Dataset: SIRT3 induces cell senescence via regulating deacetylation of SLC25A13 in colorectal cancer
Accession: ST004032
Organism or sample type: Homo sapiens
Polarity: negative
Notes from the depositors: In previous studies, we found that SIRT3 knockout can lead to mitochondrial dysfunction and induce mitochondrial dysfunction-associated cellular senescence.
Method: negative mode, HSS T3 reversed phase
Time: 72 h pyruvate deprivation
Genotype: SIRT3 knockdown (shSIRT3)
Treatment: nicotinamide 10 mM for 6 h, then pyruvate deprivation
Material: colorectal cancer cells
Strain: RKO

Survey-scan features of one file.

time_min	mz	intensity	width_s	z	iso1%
5.47	781.9880	2.4e5	21	1	41
5.47	692.0203	2.2e5	15	-	-
5.49	306.0753	1.9e6	17	1	10
5.49	338.0651	1.6e6	17	1	13
5.49	362.0494	1.3e6	52	1	14
5.49	322.0701	9.7e5	17	-	-
5.49	633.1244	8.7e5	18	1	28
5.49	637.5979	7.0e5	12	2	66
5.49	304.0596	6.9e5	16	-	-
5.49	354.0599	6.8e5	16	1	10
5.49	764.9862	6.5e5	21	1	38
5.49	669.0572	6.3e5	16	1	33
5.49	668.0635	5.4e5	17	-	-
5.49	664.5581	5.3e5	14	-	-
5.49	665.5600	4.8e5	13	1	68
5.49	639.1019	4.6e5	10	2	42
5.49	663.0651	4.2e5	17	-	-
5.49	706.0642	3.7e5	17	1	39
5.49	696.0368	3.2e5	17	1	38
5.49	305.0853	2.4e5	13	-	-
5.49	768.9840	2.1e5	19	-	-
5.49	694.0198	1.9e5	9	2	44
5.49	660.0589	1.8e5	11	-	-
5.49	663.5587	1.7e5	10	-	-
5.49	971.1353	1.6e5	5	1	69
5.49	809.9833	1.6e5	16	-	-
5.50	649.0910	2.6e5	14	1	49
5.50	662.0583	1.9e5	16	2	79
5.50	693.0205	1.8e5	12	2	52
5.50	337.0431	1.8e5	27	-	-
5.50	288.0826	1.8e5	14	-	-
5.54	687.0424	2.2e5	16	-	-
5.54	698.0325	1.8e5	24	-	-
5.54	336.0496	1.5e5	16	-	-
5.56	103.9183	1.7e6	6	-	-
5.56	754.0489	1.7e5	17	-	-
5.62	96.8357	2.5e5	8	-	-
5.64	134.0454	1.8e6	28	-	-
5.64	248.9206	2.7e5	240	-	-
5.64	173.1166	1.5e5	84	-	-
